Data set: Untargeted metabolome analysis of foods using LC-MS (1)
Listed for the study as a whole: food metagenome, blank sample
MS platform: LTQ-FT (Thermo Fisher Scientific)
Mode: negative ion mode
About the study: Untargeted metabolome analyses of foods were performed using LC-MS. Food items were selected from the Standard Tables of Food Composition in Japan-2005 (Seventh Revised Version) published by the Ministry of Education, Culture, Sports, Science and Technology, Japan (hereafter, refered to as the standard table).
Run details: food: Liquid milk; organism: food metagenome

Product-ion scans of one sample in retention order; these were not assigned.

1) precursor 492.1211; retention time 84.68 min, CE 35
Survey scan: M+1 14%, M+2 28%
419.0277 25 | 454.1642 535 | 455.4132 255 | 456.2372 999 |
457.3459 30 | 473.5703 53 | 474.3235 60

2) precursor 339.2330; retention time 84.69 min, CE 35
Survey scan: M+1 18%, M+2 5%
169.9120 28 | 182.9266 151 | 183.9517 24 | 295.3396 70 |
321.2651 999 | 323.3414 176

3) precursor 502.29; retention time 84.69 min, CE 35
305.3737 999 | 428.2971 35 | 439.8590 22 | 448.3288 47 |
456.3009 83 | 464.2053 23 | 466.2223 89 | 467.1520 30 |
471.3232 25 | 483.7663 75 | 484.5471 62 | 485.3869 56

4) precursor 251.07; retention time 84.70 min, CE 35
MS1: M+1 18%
110.8699 154 | 137.0724 164 | 145.9726 86 | 147.1099 103 |
155.0182 239 | 160.9472 107 | 179.0473 144 | 181.0049 381 |
183.1954 325 | 195.1971 403 | 207.1382 227 | 207.9036 172 |
209.1666 999 | 214.9590 782 | 216.0846 143 | 223.0139 898 |
233.1235 540 | 235.0351 75

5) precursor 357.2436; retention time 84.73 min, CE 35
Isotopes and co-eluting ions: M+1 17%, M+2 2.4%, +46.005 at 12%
229.2580 41 | 243.2838 24 | 257.1177 36 | 271.2161 29 |
285.2966 45 | 297.2026 28 | 299.3317 27 | 313.2587 42 |
323.3409 154 | 339.3110 999 | 341.3501 119

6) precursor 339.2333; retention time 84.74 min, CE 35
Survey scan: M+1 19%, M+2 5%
183.0266 187 | 184.1472 23 | 295.2876 47 | 321.2804 999 |
323.3086 137

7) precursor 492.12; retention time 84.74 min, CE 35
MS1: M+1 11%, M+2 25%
445.4400 36 | 446.3769 23 | 454.2077 384 | 455.2358 196 |
456.2709 999 | 458.4956 21 | 473.7205 28

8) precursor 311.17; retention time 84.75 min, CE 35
111.1408 40 | 169.9597 34 | 182.9279 999 | 184.0758 338 |
185.1768 34 | 197.2078 164 | 198.1706 40 | 211.0977 48 |
212.2069 32 | 225.1128 56 | 227.1978 42 | 237.1922 36 |
239.2842 123 | 265.2070 58 | 267.2221 478 | 284.2323 47 |
292.3036 65 | 293.3491 833

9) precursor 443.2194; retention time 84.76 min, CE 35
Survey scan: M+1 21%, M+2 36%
241.2298 170 | 277.3352 116 | 313.3057 131 | 337.0280 166 |
339.1776 120 | 353.3387 266 | 354.3125 118 | 358.1255 152 |
374.6911 116 | 387.3009 999 | 389.3485 122 | 397.3053 352 |
399.3481 186 | 401.0874 157 | 406.3896 225 | 407.2119 291 |
412.1351 114 | 425.3308 751

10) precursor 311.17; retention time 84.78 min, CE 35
169.9167 31 | 183.0174 999 | 184.0367 151 | 185.1295 21 |
197.1455 61 | 198.1168 33 | 211.1358 61 | 224.8423 44 |
226.2286 27 | 243.3078 26 | 247.2169 65 | 251.0621 26 |
253.1243 21 | 254.0569 23 | 267.1716 184 | 275.2074 36 |
283.1323 46 | 293.2607 685

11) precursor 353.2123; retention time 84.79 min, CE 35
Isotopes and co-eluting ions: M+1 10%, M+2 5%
239.2963 21 | 259.2443 161 | 307.2329 20 | 309.2573 47 |
318.0911 30 | 335.2791 999 | 337.2975 295

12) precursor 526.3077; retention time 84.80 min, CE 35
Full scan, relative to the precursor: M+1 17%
205.8109 27 | 231.2511 23 | 329.3393 83 | 357.1001 75 |
430.4253 42 | 439.6644 21 | 466.3183 999 | 480.0637 36 |
482.4849 56 | 488.3635 58 | 490.3131 143 | 504.4920 35 |
508.3136 98 | 509.3333 135 | 518.5436 31

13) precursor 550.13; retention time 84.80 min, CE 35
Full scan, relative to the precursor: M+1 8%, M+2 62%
201.9444 165 | 219.8531 516 | 250.9841 23 | 257.1677 45 |
325.3040 26 | 454.2426 999 | 460.3271 27 | 477.7944 21 |
479.1391 128 | 480.0869 23 | 490.2853 52 | 495.8410 36 |
506.3499 104 | 512.7723 33 | 513.7744 130 | 514.4083 335 |
531.3776 38 | 532.1290 62

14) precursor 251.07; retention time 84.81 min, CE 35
96.9349 134 | 107.0423 53 | 121.0275 50 | 160.8831 204 |
176.9189 42 | 179.0261 220 | 181.2043 152 | 193.1801 357 |
195.2443 381 | 206.2547 150 | 207.1887 494 | 208.1127 263 |
209.2014 993 | 214.8217 744 | 215.9886 108 | 221.1905 151 |
223.1337 142 | 232.9154 999

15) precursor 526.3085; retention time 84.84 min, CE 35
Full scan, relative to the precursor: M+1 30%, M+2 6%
275.1036 22 | 329.1791 85 | 414.2913 27 | 454.3957 46 |
466.3060 999 | 469.1199 20 | 480.4387 57 | 488.2142 94 |
490.0711 89 | 507.9044 90 | 509.3005 88 | 524.5671 37

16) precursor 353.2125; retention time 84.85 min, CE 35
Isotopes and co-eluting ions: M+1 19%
241.0108 25 | 259.2560 178 | 307.3704 26 | 309.0846 82 |
317.3693 88 | 335.3138 999 | 337.3081 192

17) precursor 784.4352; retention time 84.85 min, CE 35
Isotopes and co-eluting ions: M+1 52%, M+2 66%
369.3688 40 | 439.0921 25 | 454.2485 999 | 501.7071 33 |
635.9861 21 | 709.9329 25 | 738.3699 25 | 747.9616 54 |
748.5834 136 | 766.6929 20

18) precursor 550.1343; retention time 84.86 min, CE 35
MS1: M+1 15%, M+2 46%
187.1195 72 | 200.0049 38 | 201.8683 175 | 219.9148 939 |
220.9099 75 | 285.9317 47 | 347.3364 88 | 398.0223 45 |
453.2737 39 | 454.3452 999 | 490.0383 54 | 495.3288 48 |
496.2642 59 | 510.4103 50 | 512.3133 70 | 514.1260 617 |
532.3602 135 | 533.0956 55

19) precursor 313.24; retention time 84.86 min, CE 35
184.1718 47 | 185.0973 75 | 197.1925 155 | 199.1711 138 |
201.1738 28 | 213.0292 48 | 219.1096 33 | 253.2328 122 |
259.2570 36 | 265.3097 25 | 267.2892 82 | 269.1685 210 |
269.9664 25 | 275.1602 42 | 277.3218 114 | 285.1343 25 |
295.1910 999 | 297.2460 76

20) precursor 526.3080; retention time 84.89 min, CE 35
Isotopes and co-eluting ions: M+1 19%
285.3499 40 | 310.0549 34 | 329.1318 145 | 329.8179 26 |
451.7307 48 | 466.3658 999 | 487.9893 124 | 490.1303 105 |
491.2546 42 | 499.3793 23 | 508.4248 76

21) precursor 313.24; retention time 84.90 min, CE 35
183.2025 100 | 184.8748 87 | 186.1727 71 | 197.2067 242 |
199.2237 189 | 211.2411 77 | 213.1610 43 | 249.2416 49 |
251.2986 289 | 253.2529 286 | 267.3073 92 | 269.2584 359 |
269.9938 41 | 277.2859 113 | 285.2160 65 | 295.2904 999 |
297.3399 114 | 298.2218 31

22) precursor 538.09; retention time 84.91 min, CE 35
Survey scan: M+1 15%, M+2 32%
246.0078 112 | 259.0046 61 | 260.0314 93 | 369.9725 128 |
393.7323 130 | 402.0685 50 | 446.2196 187 | 448.2574 77 |
450.0477 106 | 455.2570 61 | 459.1619 54 | 466.2346 182 |
478.3348 115 | 481.7353 68 | 494.4670 41 | 500.0182 239 |
502.0268 999 | 520.3936 114

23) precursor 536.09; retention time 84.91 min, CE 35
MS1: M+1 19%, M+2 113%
202.8141 29 | 257.7933 46 | 307.0706 37 | 307.9958 29 |
309.9638 29 | 358.0981 43 | 383.1987 78 | 420.2842 45 |
446.0227 105 | 456.0980 45 | 482.2131 133 | 483.3818 43 |
489.4474 40 | 491.5635 50 | 497.4490 37 | 498.2375 78 |
500.1030 999 | 517.8300 61

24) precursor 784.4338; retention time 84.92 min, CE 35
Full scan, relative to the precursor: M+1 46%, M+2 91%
402.9004 50 | 439.0107 83 | 454.3582 999 | 544.7040 22 |
599.9329 47 | 743.3796 45 | 748.5436 331 | 779.6245 32

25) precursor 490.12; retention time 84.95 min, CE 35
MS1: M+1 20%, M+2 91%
446.2305 22 | 454.2879 999 | 472.3983 29

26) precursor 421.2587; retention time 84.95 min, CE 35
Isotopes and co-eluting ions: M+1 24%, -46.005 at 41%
152.8501 83 | 320.0075 43 | 321.3222 105 | 323.6897 103 |
325.2695 394 | 337.0557 45 | 339.3991 417 | 341.0382 74 |
357.3474 999 | 374.8238 172 | 377.2710 144 | 379.8074 110 |
385.4273 53 | 386.2565 117 | 403.3533 978 | 404.2685 140 |
405.2249 60 | 406.3678 77

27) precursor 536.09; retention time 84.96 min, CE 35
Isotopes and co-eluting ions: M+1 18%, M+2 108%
217.8122 50 | 247.0314 66 | 271.1217 33 | 279.7993 32 |
285.1571 44 | 288.1125 52 | 293.9291 51 | 349.1144 47 |
397.1160 56 | 446.3085 172 | 451.1562 32 | 462.0045 48 |
481.9653 40 | 491.9852 52 | 498.2745 172 | 500.0444 999 |
517.2891 38 | 518.9277 69

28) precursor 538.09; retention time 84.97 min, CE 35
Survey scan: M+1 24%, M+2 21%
245.8986 80 | 258.8185 52 | 281.8881 53 | 316.1622 55 |
331.8049 67 | 343.7705 75 | 358.3141 41 | 416.1906 52 |
422.3211 43 | 446.3015 97 | 448.3469 173 | 450.1432 233 |
470.2161 91 | 478.2739 317 | 492.3266 77 | 500.1603 636 |
502.0916 999 | 520.2528 135

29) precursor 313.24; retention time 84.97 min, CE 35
129.0986 23 | 183.0684 99 | 184.9852 84 | 199.1758 110 |
219.0646 23 | 227.1614 57 | 238.7591 70 | 241.1796 73 |
251.2183 427 | 253.1901 96 | 265.2249 26 | 267.2715 176 |
269.2883 411 | 277.1160 152 | 293.0677 112 | 295.2785 999 |
297.2282 232 | 298.9191 25

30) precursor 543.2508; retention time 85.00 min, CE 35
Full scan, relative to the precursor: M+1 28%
152.9206 28 | 241.0459 463 | 363.1531 429 | 381.3303 224 |
423.1736 182 | 483.3250 28 | 496.9006 39 | 499.0216 26 |
507.1749 24 | 525.3041 999

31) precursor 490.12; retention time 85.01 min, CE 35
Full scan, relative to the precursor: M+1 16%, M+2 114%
200.9106 29 | 444.5384 37 | 452.2798 30 | 454.2043 999 |
455.0944 26 | 471.3006 24

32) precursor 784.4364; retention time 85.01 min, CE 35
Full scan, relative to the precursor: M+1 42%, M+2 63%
439.4548 29 | 454.3380 999 | 609.9332 36 | 748.3809 135 |
766.2393 27

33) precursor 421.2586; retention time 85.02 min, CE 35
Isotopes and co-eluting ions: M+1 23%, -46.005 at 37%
152.9959 42 | 241.1808 35 | 243.0425 55 | 325.3649 268 |
339.2904 227 | 347.3028 61 | 357.3369 999 | 361.0386 41 |
365.2196 54 | 374.8647 182 | 377.2408 71 | 377.8938 34 |
384.2171 54 | 385.2094 79 | 386.0894 114 | 403.3080 321 |
404.3319 48 | 414.1514 34

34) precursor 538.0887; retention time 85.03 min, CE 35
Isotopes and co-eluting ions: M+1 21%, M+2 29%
245.9831 77 | 259.9209 76 | 262.9539 73 | 324.0250 67 |
336.9420 87 | 352.0256 54 | 394.1253 66 | 411.2963 58 |
446.1231 51 | 450.1082 79 | 475.3931 66 | 478.1645 97 |
495.3862 53 | 500.2864 410 | 501.5505 228 | 502.2205 999 |
511.1310 60 | 520.2122 57

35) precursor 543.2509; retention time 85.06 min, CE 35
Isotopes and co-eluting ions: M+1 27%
227.1829 347 | 241.0641 439 | 269.1608 23 | 363.2856 416 |
381.3115 212 | 423.1149 33 | 474.9885 28 | 478.3958 23 |
498.0705 33 | 507.0830 47 | 525.2921 999 | 526.0377 35

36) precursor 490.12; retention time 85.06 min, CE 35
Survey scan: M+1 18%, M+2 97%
454.1831 999 | 455.2624 22 | 472.1213 28

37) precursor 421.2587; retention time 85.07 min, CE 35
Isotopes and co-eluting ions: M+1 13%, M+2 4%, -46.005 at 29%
258.9001 68 | 263.2850 188 | 283.2502 80 | 325.2708 550 |
339.3849 612 | 341.2412 182 | 353.0272 131 | 357.2775 742 |
364.6640 71 | 375.1261 164 | 377.3650 219 | 379.0744 67 |
384.8042 90 | 385.4518 136 | 386.2002 178 | 387.1519 55 |
403.4395 999 | 404.4196 104

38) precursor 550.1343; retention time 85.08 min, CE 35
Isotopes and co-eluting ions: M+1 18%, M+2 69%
201.9258 45 | 219.8236 378 | 316.3340 49 | 342.3282 21 |
348.1301 26 | 454.1351 999 | 474.8239 20 | 478.9875 120 |
492.4994 47 | 499.9621 25 | 504.1242 103 | 513.9633 289 |
514.8961 22 | 518.3268 53 | 532.3238 21

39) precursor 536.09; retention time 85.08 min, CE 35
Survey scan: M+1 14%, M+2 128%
269.2029 46 | 386.1355 43 | 405.1951 37 | 411.1293 36 |
415.1241 44 | 429.1161 41 | 434.1816 52 | 439.2752 46 |
446.5177 183 | 448.2302 47 | 455.4901 56 | 475.9680 63 |
482.1686 95 | 496.9116 68 | 497.8306 87 | 500.0251 999 |
517.3692 79 | 533.9760 37

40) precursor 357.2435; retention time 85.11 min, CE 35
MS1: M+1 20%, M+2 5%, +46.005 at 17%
243.1700 21 | 271.2278 21 | 273.2141 21 | 285.2536 34 |
299.2717 28 | 315.3034 21 | 323.3030 126 | 339.2695 999 |
341.2769 165

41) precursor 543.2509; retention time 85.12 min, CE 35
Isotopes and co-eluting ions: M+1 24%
227.2137 241 | 241.0263 401 | 363.3123 618 | 381.1887 174 |
423.3531 166 | 497.1184 37 | 497.9269 25 | 507.4097 32 |
525.3912 999

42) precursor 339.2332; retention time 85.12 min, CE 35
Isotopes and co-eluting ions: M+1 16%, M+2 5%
182.9936 165 | 184.0214 25 | 197.0390 24 | 295.2876 39 |
321.2424 999 | 322.2279 31 | 323.3592 136

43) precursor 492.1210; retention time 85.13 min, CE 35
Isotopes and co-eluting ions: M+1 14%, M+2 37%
445.3593 21 | 448.8908 49 | 454.2699 505 | 455.2918 297 |
456.2867 999 | 457.1864 27 | 474.1926 51 | 477.5851 26

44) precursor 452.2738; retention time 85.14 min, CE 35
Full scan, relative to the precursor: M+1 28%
195.9498 27 | 255.2408 999 | 407.2642 23 | 416.0841 25

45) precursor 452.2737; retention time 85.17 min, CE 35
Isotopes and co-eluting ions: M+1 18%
255.2466 999

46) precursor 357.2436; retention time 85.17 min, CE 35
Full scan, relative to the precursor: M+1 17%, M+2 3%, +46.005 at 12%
171.1510 22 | 215.1234 25 | 229.1182 33 | 243.1912 25 |
271.3039 24 | 297.3177 23 | 313.2122 25 | 323.3347 113 |
339.3351 999 | 341.2448 106

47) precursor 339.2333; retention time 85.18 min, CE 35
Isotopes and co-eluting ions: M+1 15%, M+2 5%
183.0189 201 | 197.1004 24 | 295.2737 29 | 321.2704 999 |
323.2729 204

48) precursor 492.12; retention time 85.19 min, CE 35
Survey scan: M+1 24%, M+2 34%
445.7035 34 | 454.1673 580 | 455.3398 239 | 456.2598 999 |
457.1203 33

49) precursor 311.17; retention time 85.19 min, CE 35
155.0908 33 | 169.9781 63 | 182.9247 999 | 183.9936 204 |
185.2235 30 | 196.8295 45 | 198.1826 35 | 210.9474 49 |
213.0200 26 | 225.0961 42 | 239.0868 57 | 240.0154 29 |
247.2512 41 | 249.2112 355 | 265.2375 77 | 267.2781 205 |
275.1606 33 | 293.2118 967

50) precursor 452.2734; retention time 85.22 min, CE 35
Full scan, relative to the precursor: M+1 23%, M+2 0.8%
196.0692 21 | 255.2395 999

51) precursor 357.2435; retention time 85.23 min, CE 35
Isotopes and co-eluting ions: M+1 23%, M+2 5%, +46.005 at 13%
227.2414 21 | 285.2771 25 | 299.2493 36 | 311.1766 23 |
313.2777 32 | 315.3925 23 | 321.1755 25 | 323.3763 129 |
339.2719 999 | 341.3915 132

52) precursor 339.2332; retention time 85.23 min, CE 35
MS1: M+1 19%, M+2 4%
183.0228 223 | 183.9814 46 | 196.9726 22 | 275.3137 37 |
295.1644 41 | 321.2646 999 | 323.3289 256

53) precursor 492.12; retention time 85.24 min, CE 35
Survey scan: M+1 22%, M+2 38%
325.1103 27 | 445.6740 29 | 446.4230 63 | 454.1599 410 |
455.3052 269 | 456.2318 999 | 457.3545 42 | 473.4096 99 |
474.5008 31 | 475.5616 27

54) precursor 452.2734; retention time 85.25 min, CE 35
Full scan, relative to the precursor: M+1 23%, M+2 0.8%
255.2406 999 | 256.2415 253 | 407.3712 82

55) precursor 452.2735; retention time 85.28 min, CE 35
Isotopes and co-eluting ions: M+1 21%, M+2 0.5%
255.2384 999 | 256.3156 215 | 407.2698 50

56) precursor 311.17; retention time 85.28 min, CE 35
182.9702 999 | 184.0847 191 | 185.0147 25 | 197.0304 131 |
198.0889 86 | 209.0888 25 | 225.9561 23 | 227.1314 26 |
243.1730 57 | 247.2470 60 | 249.2462 487 | 251.0953 55 |
253.1777 24 | 267.2269 217 | 273.9181 21 | 274.8720 23 |
291.2040 21 | 293.1920 991

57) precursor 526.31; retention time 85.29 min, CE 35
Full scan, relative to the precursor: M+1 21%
241.2695 25 | 300.2611 23 | 317.3667 34 | 329.2358 65 |
339.2486 27 | 394.1178 23 | 438.1133 22 | 452.3212 149 |
466.2510 999 | 466.8742 69 | 469.2769 38 | 480.5869 20 |
488.1403 24 | 490.1367 129 | 504.3184 27 | 507.8810 109 |
509.1147 96 | 517.5568 26

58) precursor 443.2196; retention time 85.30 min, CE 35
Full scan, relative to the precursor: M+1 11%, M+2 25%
165.1593 100 | 217.9427 85 | 259.0993 73 | 285.3187 117 |
335.0764 212 | 337.2828 239 | 339.3796 135 | 353.3562 640 |
362.8404 182 | 387.4135 999 | 389.9903 407 | 397.3291 471 |
401.2476 247 | 406.3802 364 | 407.4195 88 | 425.3573 420 |
426.0663 285 | 439.4808 144

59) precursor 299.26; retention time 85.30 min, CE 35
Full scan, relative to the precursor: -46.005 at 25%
167.1098 39 | 171.1628 35 | 172.9901 37 | 185.0518 79 |
199.1831 63 | 219.2472 29 | 227.1364 56 | 230.9045 35 |
239.2461 48 | 245.2532 73 | 254.9922 158 | 261.9011 140 |
263.0374 231 | 263.8788 280 | 267.1616 59 | 269.0666 62 |
281.3003 999 | 283.2151 172

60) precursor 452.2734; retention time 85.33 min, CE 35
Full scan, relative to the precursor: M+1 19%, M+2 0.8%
196.1182 29 | 255.2677 999 | 407.3401 20

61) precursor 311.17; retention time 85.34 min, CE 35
182.9848 973 | 183.9615 189 | 197.0883 97 | 198.0979 38 |
211.2078 27 | 212.2658 31 | 225.0800 38 | 226.1819 71 |
239.1683 101 | 239.9657 25 | 243.0244 49 | 247.2266 43 |
249.2726 833 | 253.1979 33 | 267.2121 150 | 283.3125 41 |
293.2557 999

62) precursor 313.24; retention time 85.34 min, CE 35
92.9129 35 | 185.0898 56 | 197.1856 201 | 198.9120 59 |
202.0047 38 | 209.1733 31 | 211.2516 128 | 227.0996 33 |
241.2758 86 | 253.1991 221 | 267.3074 112 | 269.2833 321 |
270.8334 38 | 293.0516 29 | 294.1870 28 | 295.2190 999 |
296.1141 43 | 297.1981 29

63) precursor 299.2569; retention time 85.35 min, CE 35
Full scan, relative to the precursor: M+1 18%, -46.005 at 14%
102.9380 101 | 185.2012 30 | 191.1845 65 | 209.1789 28 |
223.1668 68 | 237.2771 165 | 239.3025 86 | 254.3152 93 |
255.2929 312 | 261.8331 338 | 262.8960 281 | 263.7897 420 |
269.0561 109 | 271.1057 119 | 272.2481 96 | 281.3210 999 |
282.1388 22 | 283.2375 293

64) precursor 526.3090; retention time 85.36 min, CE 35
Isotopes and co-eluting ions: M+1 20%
202.9019 48 | 223.8852 22 | 288.1530 21 | 329.2394 34 |
436.2543 28 | 452.4064 417 | 460.2112 51 | 466.3091 999 |
483.0403 109 | 486.8222 39 | 487.9033 84 | 490.1581 278 |
491.1845 29 | 508.1405 117 | 509.3034 21

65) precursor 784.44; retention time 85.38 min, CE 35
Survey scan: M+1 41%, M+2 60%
439.2042 26 | 446.1725 27 | 454.2078 999 | 528.0532 56 |
604.9807 46 | 629.6368 39 | 748.4977 270 | 766.0196 39

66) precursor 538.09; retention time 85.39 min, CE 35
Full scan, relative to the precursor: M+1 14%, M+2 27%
202.8283 149 | 238.9343 65 | 246.0493 80 | 282.0554 88 |
302.2641 87 | 389.2364 111 | 439.4875 118 | 446.2583 78 |
452.3227 731 | 453.4448 224 | 478.3170 285 | 484.2107 123 |
491.5617 137 | 494.7968 65 | 498.4887 112 | 500.0986 567 |
502.2644 999 | 520.9379 89

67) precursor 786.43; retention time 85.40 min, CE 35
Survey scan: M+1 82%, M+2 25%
311.2252 22 | 404.7323 24 | 441.3029 46 | 450.9805 33 |
454.3696 108 | 455.3730 221 | 456.3745 999 | 529.4484 33 |
568.7931 24 | 582.5681 55 | 691.0299 38 | 712.1824 51 |
723.9028 56 | 748.5590 107 | 749.6968 126 | 750.6123 111 |
756.7224 25

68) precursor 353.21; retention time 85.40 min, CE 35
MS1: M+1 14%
183.0487 21 | 241.2481 45 | 277.2622 40 | 294.8954 48 |
315.0697 22 | 316.2386 41 | 317.3498 62 | 335.2882 999 |
336.3381 31 | 337.1899 140

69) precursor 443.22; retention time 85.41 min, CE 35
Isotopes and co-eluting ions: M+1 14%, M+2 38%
285.1817 237 | 296.3253 139 | 298.9546 120 | 317.3629 156 |
337.3755 223 | 339.3191 229 | 353.2312 999 | 371.0915 205 |
389.7185 117 | 390.9560 202 | 397.1955 421 | 398.4164 98 |
399.4706 568 | 405.1562 164 | 407.3503 397 | 408.2083 171 |
415.2797 238 | 425.2466 969

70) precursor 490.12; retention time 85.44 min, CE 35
431.1903 23 | 452.3670 20 | 454.3169 999 | 472.1850 29

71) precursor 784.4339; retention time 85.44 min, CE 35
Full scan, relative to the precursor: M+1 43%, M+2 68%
454.2531 999 | 742.6038 20 | 748.4305 185

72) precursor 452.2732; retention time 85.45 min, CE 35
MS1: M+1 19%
196.0366 24 | 200.8290 25 | 255.2503 362 | 256.2717 999 |
257.2580 126 | 407.2865 23 | 408.3863 43

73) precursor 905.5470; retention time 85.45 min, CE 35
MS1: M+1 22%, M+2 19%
452.2286 180 | 644.3548 155 | 693.9230 296 | 715.7411 522 |
830.9944 217 | 861.3454 247 | 862.5173 204 | 886.2094 999 |
887.6434 442

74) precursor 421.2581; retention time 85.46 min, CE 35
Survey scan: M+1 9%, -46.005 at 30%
162.0698 72 | 170.8770 61 | 229.1690 108 | 243.1631 54 |
321.2516 89 | 339.4015 352 | 349.2121 54 | 357.3709 973 |
361.1239 235 | 364.0842 39 | 374.6696 48 | 375.2997 220 |
377.1699 53 | 385.1961 256 | 386.1296 170 | 403.2537 999 |
404.0133 44 | 414.3813 81
